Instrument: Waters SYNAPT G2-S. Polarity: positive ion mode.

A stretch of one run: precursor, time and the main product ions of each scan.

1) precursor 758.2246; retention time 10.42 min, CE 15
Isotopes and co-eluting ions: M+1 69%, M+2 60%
281.0507 100
282.0501 18
283.0464 13
327.9649 13
341.0165 24
341.0228 17
342.0178 17
429.0882 18
601.0470 14
758.2222 30

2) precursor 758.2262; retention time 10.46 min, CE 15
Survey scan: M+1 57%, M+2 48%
207.0329 22
221.0847 36
281.0515 100
282.0544 35
326.9677 23
341.0179 28
355.0719 18
429.0916 25
503.1148 16
758.2180 28

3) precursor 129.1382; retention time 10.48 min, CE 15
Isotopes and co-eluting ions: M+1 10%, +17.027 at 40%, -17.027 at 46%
61.7422 45
84.0808 100
98.9671 28
112.1104 32

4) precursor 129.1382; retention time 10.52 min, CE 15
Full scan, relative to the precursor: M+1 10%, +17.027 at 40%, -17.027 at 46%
112.1118 100

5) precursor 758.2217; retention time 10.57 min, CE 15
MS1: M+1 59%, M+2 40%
147.0645 23
221.0817 24
281.0501 100
282.0558 20
326.9654 24
341.0166 48
355.0718 17
415.0352 31
503.1070 18
758.2177 38

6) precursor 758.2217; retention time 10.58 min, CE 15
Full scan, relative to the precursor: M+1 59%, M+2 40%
147.0658 21
207.0307 23
281.0504 100
282.0489 27
341.0164 34
355.0706 23
415.0363 24
430.0879 17
504.1051 18
758.2203 31

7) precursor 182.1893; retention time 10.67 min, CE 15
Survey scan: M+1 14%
96.0670 100
106.0661 28
116.0615 55
136.0732 43
137.1077 43
138.0656 83
141.0565 62
168.0468 62
182.1859 85

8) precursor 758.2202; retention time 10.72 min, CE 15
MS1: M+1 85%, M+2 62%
221.0849 17
281.0500 100
282.0495 23
283.0453 16
341.0173 29
342.0169 23
355.0677 34
429.0903 24
503.1081 18
758.2203 54

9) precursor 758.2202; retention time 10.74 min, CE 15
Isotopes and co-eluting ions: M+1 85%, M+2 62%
147.0654 34
207.0314 17
281.0507 100
282.0467 21
283.0478 19
341.0160 40
342.0231 20
355.0690 22
503.1017 25
758.2166 44

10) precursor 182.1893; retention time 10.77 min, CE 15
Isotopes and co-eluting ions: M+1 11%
78.9750 54
104.0691 57
134.7632 100
182.1860 61

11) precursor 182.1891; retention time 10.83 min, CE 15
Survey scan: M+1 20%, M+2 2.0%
110.0593 30
110.0727 61
141.1046 100
182.1880 37

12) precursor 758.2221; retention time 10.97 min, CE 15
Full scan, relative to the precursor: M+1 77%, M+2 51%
221.0834 22
281.0509 100
282.0538 27
341.0138 38
342.0160 16
355.0736 15
415.0303 16
429.0852 22
503.1049 33
758.2202 22
